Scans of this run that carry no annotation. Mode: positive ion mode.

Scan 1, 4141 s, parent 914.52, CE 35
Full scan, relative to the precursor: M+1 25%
876.4268 100
786.3562 57
895.1373 53
461.2107 41
605.4640 39

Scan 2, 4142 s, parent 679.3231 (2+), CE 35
661.4810 100
490.8293 61
240.4888 56
613.0483 55
547.2212 46
259.0193 40
520.9529 33
558.2944 19
635.4075 19
665.1730 17
407.4960 12
643.4433 12
420.6525 11
619.2319 11

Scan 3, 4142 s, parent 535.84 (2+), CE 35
518.4786 100
315.3770 16
470.0059 14
423.8614 11
517.3878 10
669.7878 9
184.0632 8
712.4713 8
500.2661 7
365.7819 7
311.8323 7
489.2525 6
475.2089 6
494.2940 6

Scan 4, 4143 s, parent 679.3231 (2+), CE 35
662.4898 100
923.4289 88
716.0367 76
1070.2635 31
672.8073 14
1069.0153 13
633.3642 11
661.2980 11
466.6241 10

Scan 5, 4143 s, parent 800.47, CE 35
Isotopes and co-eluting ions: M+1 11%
602.4168 100
443.4652 76
424.3370 71
563.6253 49
673.2866 48
619.6944 46
425.7145 45
600.6159 41
700.3698 36
447.4389 23
715.6094 17
601.2900 17

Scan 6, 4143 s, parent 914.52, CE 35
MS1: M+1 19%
628.4929 100
812.1487 94
478.0323 61

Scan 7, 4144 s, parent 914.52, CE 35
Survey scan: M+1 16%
796.6788 100
466.6392 66

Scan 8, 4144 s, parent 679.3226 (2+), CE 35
922.7303 100
1068.8921 95
627.0469 88
584.2674 61
661.3244 51
643.3444 50
569.9705 48
597.0200 47
606.0499 45
469.3152 32
979.5820 30
605.1332 30
949.9578 25
333.8969 24

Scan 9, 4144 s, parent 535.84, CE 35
518.4874 100
517.6226 23
361.7574 11
500.3987 7
377.2141 5
378.0458 4

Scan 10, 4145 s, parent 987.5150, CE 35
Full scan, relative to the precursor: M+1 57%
686.8852 100
468.3807 42
914.8081 34
625.2974 23

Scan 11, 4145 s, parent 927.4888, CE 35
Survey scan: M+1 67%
773.4474 100
425.3102 82
738.9190 80
353.4070 72
751.2741 42
720.3918 41
614.5097 36
643.5786 28
881.9133 28
638.6375 22
437.4473 14
794.4573 8

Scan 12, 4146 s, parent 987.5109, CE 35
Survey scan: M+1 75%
948.8533 100
951.3469 38
658.6609 33
749.1282 32
805.3129 28
939.3021 27
925.2427 21
905.1375 19
670.6298 18
920.4827 15
847.7950 13
482.3569 13
429.4246 6

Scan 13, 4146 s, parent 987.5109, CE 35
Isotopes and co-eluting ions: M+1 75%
970.4783 100
960.5531 94
536.9620 82
944.8087 66
842.0510 58
335.7930 54
898.3020 30
638.4969 28
798.7289 17

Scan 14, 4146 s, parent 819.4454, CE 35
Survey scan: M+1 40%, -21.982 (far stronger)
361.1447 100
269.2087 37
764.0862 21
299.1715 20
343.0186 12
281.1102 10
379.2792 9
800.5531 8
657.4679 7
685.6624 5

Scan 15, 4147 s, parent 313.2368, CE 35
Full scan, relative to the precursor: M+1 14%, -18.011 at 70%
295.2825 100
277.2593 6

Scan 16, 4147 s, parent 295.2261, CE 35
277.2920 100
259.1921 14

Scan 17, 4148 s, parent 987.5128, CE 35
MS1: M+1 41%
769.7115 100
925.6716 84
689.8583 81
857.0287 76
767.5905 61
624.9697 59
494.9410 45
906.2129 44
951.1666 21
374.1127 17
772.5002 15
663.3405 15
542.8646 15
838.0981 14

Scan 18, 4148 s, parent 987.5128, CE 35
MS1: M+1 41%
947.9143 100
890.7401 57
815.3567 37

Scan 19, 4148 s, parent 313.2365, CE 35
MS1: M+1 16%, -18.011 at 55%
295.1904 100
277.2793 7

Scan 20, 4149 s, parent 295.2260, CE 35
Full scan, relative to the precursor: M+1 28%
277.3301 100
259.2610 6
170.8616 4

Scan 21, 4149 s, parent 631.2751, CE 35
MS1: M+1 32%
599.3478 100
581.4647 99
480.3110 79
478.4235 67
613.0038 36
462.4934 10
558.3548 4

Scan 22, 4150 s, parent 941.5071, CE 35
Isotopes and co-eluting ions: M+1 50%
390.3250 100
915.4022 51
719.4037 36
439.3378 34
548.8152 25

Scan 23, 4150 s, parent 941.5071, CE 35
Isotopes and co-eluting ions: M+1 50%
795.4426 100
515.5350 50
484.9379 48
598.3830 42
674.6612 38
749.3743 35
772.6141 28
780.7333 15

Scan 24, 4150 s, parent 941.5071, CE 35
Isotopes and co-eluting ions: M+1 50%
925.4028 100
677.0168 87
617.0985 73
914.8455 71
637.3873 65
905.2877 61
897.4397 52
367.2235 50
392.2173 36
586.3586 32
649.2234 31
796.9693 29
877.3843 19
885.2735 18

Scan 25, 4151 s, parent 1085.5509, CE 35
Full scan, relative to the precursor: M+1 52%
995.9297 100
730.0774 78
451.9130 56

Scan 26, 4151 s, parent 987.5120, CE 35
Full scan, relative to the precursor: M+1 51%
492.5132 100
949.8153 64
963.9812 25
841.5364 20
544.7256 15

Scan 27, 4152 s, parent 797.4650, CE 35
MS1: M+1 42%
599.3076 100
441.3524 34
423.4653 22
581.3991 18
405.2859 15
617.1489 7
634.8493 6
616.5168 5

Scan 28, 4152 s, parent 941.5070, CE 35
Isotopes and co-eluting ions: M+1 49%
713.4426 100
597.5070 64
461.3691 42
439.0872 38
421.3611 13
723.4091 10
471.5474 9
312.2937 8
489.6605 4

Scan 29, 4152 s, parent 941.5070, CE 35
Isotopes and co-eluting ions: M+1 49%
780.6164 100
795.8216 59
715.8801 38
782.9388 10

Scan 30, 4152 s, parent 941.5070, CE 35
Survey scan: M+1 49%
863.4270 100
605.0517 81
805.2638 50
907.6669 46
697.6085 43
925.8154 26
599.4957 23
715.3218 20
797.2533 15
807.1595 10
796.1501 9

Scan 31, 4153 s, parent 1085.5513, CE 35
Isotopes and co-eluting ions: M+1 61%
711.5117 100
776.0099 23
1070.6587 22
1024.6841 12

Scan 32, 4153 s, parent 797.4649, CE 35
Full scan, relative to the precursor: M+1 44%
599.2841 100
441.2795 57
423.3344 43
581.3113 23
617.0490 11
351.2972 6

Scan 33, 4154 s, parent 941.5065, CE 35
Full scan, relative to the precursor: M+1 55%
854.9156 100
819.0803 69
855.8560 32
825.5558 30
731.1292 28
769.0817 26
871.9358 19
851.6102 17
729.5068 15
795.2188 15
908.6643 14
517.7052 14
439.4036 13
613.0086 12

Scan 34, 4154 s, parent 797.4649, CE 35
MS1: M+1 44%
600.2782 100
599.2419 94
441.3807 93
423.4554 80
442.3290 50
618.1592 31
424.3762 31
581.5724 29
616.9850 17
780.3408 14
379.9822 12
405.2465 7
604.5869 7
582.4908 6

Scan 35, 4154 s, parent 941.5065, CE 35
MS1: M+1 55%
909.4765 100
575.7347 100
604.2526 70
782.3837 42
887.3432 38
598.2445 26
904.3088 23
690.3710 21
914.8812 12

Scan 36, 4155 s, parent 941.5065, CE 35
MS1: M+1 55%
763.2256 100
599.5475 31

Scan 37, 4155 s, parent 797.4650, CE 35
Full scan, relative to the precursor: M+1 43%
599.3196 100
441.2948 64
423.4294 43
581.4286 24
617.1747 14

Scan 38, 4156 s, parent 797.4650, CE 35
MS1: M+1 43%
599.3785 100
441.2266 45
600.3941 40
423.4528 31
442.2563 25
617.0274 24
424.5048 18
618.0489 16
581.3954 14
582.3984 11
632.0826 7
626.2371 5
552.3829 5
411.3467 4

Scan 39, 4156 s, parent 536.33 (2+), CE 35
518.3863 100

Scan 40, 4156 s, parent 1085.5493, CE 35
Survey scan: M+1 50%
533.8079 100

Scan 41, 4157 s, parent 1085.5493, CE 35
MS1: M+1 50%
790.3593 100
606.0562 40
996.1742 39
914.9824 30
924.3976 28
833.9307 23
518.1382 21
647.1236 13
1072.3628 12
439.1855 9
393.2811 9

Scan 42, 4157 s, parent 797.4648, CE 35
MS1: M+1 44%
441.2971 100
599.4376 94
600.3538 77
442.4826 75
423.4352 74
424.2076 26
364.2186 24
405.2894 20
581.5008 20
725.9985 15
572.0679 11
406.3291 10
582.6016 9
394.2621 8

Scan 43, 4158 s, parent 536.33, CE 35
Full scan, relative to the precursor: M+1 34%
518.3502 100

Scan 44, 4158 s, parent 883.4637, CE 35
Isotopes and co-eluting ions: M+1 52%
868.6965 100
581.6535 31
599.4243 31
825.0486 30
690.0246 20
339.7747 20
855.9225 18

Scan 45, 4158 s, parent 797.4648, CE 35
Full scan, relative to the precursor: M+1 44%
599.2618 100
600.3434 98
442.3817 80
424.4374 60
601.5263 41
441.3156 30
423.2125 26
379.7271 18
781.3789 17
583.2264 17
486.4255 15
443.3657 15
616.9600 12
604.7217 12

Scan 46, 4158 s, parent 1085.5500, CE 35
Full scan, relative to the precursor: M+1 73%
996.5009 100
1000.3164 52

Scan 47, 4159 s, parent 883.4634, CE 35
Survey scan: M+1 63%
837.0636 100
630.1597 61
865.4875 54
871.2692 51
837.7204 46
845.2700 43
382.3088 32
828.8519 30
858.0428 28
847.1819 20

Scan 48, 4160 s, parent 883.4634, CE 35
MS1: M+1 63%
754.8046 100
557.7090 81
855.6736 54
470.2968 46
759.9411 26
610.7310 13
837.5004 10
438.2308 7
765.5245 7
704.7265 4

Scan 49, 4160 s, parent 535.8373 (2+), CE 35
518.4130 100
364.3005 7
424.2460 6
500.1395 5
371.9314 4

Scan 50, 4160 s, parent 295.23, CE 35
277.2152 100
251.0334 15
259.2763 12

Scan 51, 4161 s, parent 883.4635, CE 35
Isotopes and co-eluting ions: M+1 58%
575.3751 100
388.3339 82
809.1157 81
688.7684 78
865.8026 78
638.9287 71
406.4600 70
480.4328 63
736.9923 57
478.7943 55
604.4168 49
828.2767 41
768.0410 39
698.7516 34

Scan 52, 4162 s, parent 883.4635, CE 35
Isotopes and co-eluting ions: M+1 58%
837.4041 100
554.0506 84
773.1382 51
707.9578 48
378.3173 44
823.4417 38
642.6824 30
770.1117 22
489.1965 22
866.6186 20
825.5010 19
394.3366 17
656.7164 16

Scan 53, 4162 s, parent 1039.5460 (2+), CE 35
1966.0769 100
1988.1365 70
1945.6106 59
1998.1986 52
1980.5001 49
1916.1320 46
1904.7426 36
1964.9276 32
1927.3949 23
1010.3535 21
1994.4050 19
1976.6886 18
1985.0261 18
1938.6573 18

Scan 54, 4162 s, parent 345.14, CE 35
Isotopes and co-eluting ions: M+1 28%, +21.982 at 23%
326.2943 100
327.2221 73
309.1388 31
223.1418 15
271.1837 14
313.0821 13
317.2350 10
182.9704 9
321.7513 8
335.6528 8
269.1655 7
283.3206 6
228.1567 6
284.3083 6

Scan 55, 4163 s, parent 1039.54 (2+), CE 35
1974.7717 100
1984.6703 36
1897.4479 33
1945.7800 22
1946.9696 20
1959.7655 19
1969.4768 16
1997.6746 14
1923.9069 13
1986.5450 13
1889.3024 11
1940.6761 11
1971.5481 9
1960.6532 7

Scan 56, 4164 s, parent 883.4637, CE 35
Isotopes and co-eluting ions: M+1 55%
840.3871 100
827.5305 83
563.4313 53
470.4374 52
866.6907 48
825.0301 43
797.9700 41
544.1955 33
694.1518 28
869.0510 28
865.7692 26
829.9664 22
522.5872 20
647.1899 18

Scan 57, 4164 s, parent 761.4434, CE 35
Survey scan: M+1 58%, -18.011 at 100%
742.9683 100
744.3275 47
489.1945 31
539.5058 23
725.8989 22
683.7749 20
716.8105 20
684.5493 17
514.1248 14
604.6273 14
721.2373 12
579.3953 10
399.2264 8
573.2206 8

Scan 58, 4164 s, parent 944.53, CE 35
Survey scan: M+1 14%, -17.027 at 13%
905.8748 100
872.1978 74
928.8270 56
822.0397 48
798.5170 40
900.4765 34
808.6271 34
687.4787 18
926.0147 12

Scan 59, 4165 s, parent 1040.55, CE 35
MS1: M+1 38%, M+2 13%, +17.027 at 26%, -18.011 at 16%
1026.0803 100
974.5328 12
518.1489 12

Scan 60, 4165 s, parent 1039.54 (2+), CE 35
1967.3014 100
1976.1561 31
1985.2140 30
1991.2828 27
1918.1185 20
1986.3715 16
1951.0946 14
1979.2379 12
1957.0348 11
1996.2908 10
1944.5393 9
1970.8395 8
1885.1061 8
1933.0720 8

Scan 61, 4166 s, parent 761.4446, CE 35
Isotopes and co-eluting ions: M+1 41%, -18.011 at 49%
743.6781 100
282.3289 40
284.1310 27
714.9929 17

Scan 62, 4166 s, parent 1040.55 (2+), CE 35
1969.3063 100
1911.6844 71
1983.6292 54
1997.5544 54
1975.2848 42
1994.4709 31
1968.0616 25
1992.8456 23
1984.5680 22
1996.9417 20
1998.5853 18
1946.0250 16
1989.7489 9
1783.2502 8

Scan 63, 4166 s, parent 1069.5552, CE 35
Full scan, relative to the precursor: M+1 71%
792.7716 100
853.1422 75
988.4446 62
843.8187 40
1049.6938 13

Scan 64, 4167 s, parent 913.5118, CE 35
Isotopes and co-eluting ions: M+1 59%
813.9937 100
565.1060 81
877.0042 78
859.6376 65
737.3223 64
909.4811 62
679.3954 58
764.1741 46
719.2231 36

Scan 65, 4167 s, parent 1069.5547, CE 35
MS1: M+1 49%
506.7956 100

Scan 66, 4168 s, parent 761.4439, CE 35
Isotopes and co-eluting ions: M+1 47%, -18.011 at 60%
733.9720 100
743.6627 64
717.3317 43
528.0704 41
270.2863 37
724.7735 26
543.9655 25
463.3671 19
547.6282 16
369.1686 16
662.6240 15
655.2306 11

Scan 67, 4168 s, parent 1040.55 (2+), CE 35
1999.2155 100
1979.7787 43
1935.6779 39
1990.5834 35
1949.3997 33
1848.5704 17
1999.8536 15
1981.1266 13
1910.1569 12
1973.1005 12
1964.5398 12
1856.5135 11
1994.7279 9
1920.2019 7

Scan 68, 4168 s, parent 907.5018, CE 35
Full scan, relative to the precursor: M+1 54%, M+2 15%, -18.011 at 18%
881.4410 100
877.4020 77
841.1865 65
889.6202 56
699.5137 48
812.8375 41
441.4136 36
549.6303 35
714.1763 27
893.6876 26
876.6564 25
882.8011 25
429.2247 24
731.2988 24

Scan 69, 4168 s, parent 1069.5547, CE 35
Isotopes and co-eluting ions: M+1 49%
1024.4055 100
838.9456 57
348.4024 38

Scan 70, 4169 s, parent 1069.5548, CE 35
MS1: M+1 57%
591.9113 100
1052.9553 63
699.7281 44

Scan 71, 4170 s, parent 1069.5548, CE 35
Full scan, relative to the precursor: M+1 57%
984.3733 100
1052.2634 37

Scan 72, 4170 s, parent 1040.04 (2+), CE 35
1969.9335 100
1999.2297 76
1962.4486 53
1975.4293 47
1932.8152 29
1821.0862 14
1958.9711 11
1995.3373 11
1872.3226 10
1964.8553 9
1990.6991 9
1997.9851 9
1892.1843 8
1940.3893 8

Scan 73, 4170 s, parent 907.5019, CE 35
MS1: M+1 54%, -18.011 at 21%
889.7304 100
860.7044 55
716.5707 53
445.2523 34
584.9351 32
428.7460 27
681.5771 25
305.2616 19
863.1414 12

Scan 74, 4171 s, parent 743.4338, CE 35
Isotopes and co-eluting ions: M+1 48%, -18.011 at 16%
725.3065 100
599.5354 44
659.6633 24
485.5804 22
681.5725 21
706.6173 17
436.4913 15
398.0395 13
549.4859 11
615.7433 10
584.3516 8
220.7741 8
447.2746 7
610.3903 6

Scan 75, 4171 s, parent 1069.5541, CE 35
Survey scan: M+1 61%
622.7771 100
1008.3398 10

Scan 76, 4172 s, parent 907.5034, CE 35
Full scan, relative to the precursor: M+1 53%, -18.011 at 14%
581.2913 100
418.3775 82

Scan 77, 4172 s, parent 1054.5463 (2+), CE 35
1998.3895 100
1970.0886 56
1988.4647 55
1973.3972 52
1968.2367 34
1952.5413 29
1996.3085 25
1957.1354 22
1989.1017 20
1990.8464 19
1994.8372 16
1972.0051 15
1911.3728 13
1944.4520 11

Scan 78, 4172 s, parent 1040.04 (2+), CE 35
1993.8448 100
1959.4656 73
1933.6326 7
1947.1481 7
1984.8485 7
1930.4977 6
1911.9723 6
1968.5413 4

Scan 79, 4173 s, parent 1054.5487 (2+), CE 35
1937.7491 100
1956.8710 58
1960.6956 21
1978.7408 18
1751.1920 15
1998.5367 13
1916.8719 12
1972.5084 11
1993.0309 8
1963.9225 7
1975.6073 6
1952.6072 6
1941.7655 5
1901.9584 4

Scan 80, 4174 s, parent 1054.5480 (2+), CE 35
1991.4742 100
1988.4059 35
1997.7032 27
1977.6863 25
1966.4093 18
1994.8202 15
1967.9293 11
1962.3104 11
1954.4207 9
1927.1814 9
1825.7352 8
1999.1589 8
1867.4379 7
1869.4377 6

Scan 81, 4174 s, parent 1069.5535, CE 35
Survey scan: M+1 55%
1040.1681 100
1041.1691 81
1048.0226 55
687.8545 38

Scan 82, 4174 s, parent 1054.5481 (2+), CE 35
1999.7902 100
1985.5638 50
1965.8417 28
1958.1359 21
1919.8333 19
1997.2528 17
1901.7360 16
1947.7565 15
1933.3386 13
1904.9984 13
1978.5110 10
1990.8567 7
1982.6667 5
1994.5851 5

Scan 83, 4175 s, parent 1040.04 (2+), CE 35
1839.6907 100
1962.8541 44
1910.7567 38
1937.8270 27
1917.8964 24
1800.7504 23
1747.7789 17
1999.8176 17
1976.6849 15
1919.9261 14
1901.1249 13
1997.6384 12
1917.1033 12
1925.8158 12

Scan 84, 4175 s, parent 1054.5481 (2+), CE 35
1905.1176 100
1970.0409 93
1802.0959 69
1838.2355 58
1941.1180 53
1930.9535 51
1940.3175 49
1972.7875 41
1980.0178 27
1974.6693 20
1993.8273 20
1985.6808 12
1990.5367 11
1962.9962 10

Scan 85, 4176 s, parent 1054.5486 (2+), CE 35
1938.6488 100
1988.2291 27
1929.6691 27
1986.2390 22
1941.5975 19
1957.7751 17
1997.8357 17
1991.4459 13
1924.5497 11
1783.4280 9
1921.9509 8
1900.8182 7
1978.0880 6
1954.2268 6

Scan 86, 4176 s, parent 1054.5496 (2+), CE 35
1994.3712 100
1985.6210 94
1953.2753 62
1869.8524 62
1979.3173 61
1997.8547 41
1966.3278 40
1954.4241 37
1920.2502 26
1955.4591 21
1959.4607 19
1936.5258 16
1992.4724 13
1977.2815 13

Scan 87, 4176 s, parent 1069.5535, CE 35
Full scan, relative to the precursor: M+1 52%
606.2131 100
381.6697 47
480.2513 34

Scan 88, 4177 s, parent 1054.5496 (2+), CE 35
1964.6493 100
1987.9626 55
1902.4427 29
1989.1971 26
1932.4495 18
1962.3479 15
1816.8656 15
1976.1434 14
1982.4391 13
1969.8049 12
1954.5826 10
1998.4159 9
1986.7548 9
1928.0768 9

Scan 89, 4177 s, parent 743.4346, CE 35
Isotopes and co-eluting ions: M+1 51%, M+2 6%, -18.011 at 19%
725.4661 100
599.2275 56
405.7851 22
241.0146 22
724.7957 21
403.3381 17
689.3962 13
500.5433 9
581.5135 7
351.1757 6
296.2643 6
498.4150 5
286.0857 4

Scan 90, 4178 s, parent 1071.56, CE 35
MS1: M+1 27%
356.5375 100
930.7656 74
514.9130 21
463.1376 14

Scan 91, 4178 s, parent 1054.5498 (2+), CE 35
1939.5995 100
1970.6925 90
1986.2341 67
1940.4442 63
1875.1482 52
1952.0282 41
1979.0839 39
1907.7898 24
1956.4796 24
1994.7289 23
1932.2390 19
1971.5691 15
1855.2874 14
1953.2903 13

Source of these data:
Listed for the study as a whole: food metagenome, blank sample
MS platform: LTQ-FT (Thermo Fisher Scientific)
This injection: food: Pork hum; organism: food metagenome
Study: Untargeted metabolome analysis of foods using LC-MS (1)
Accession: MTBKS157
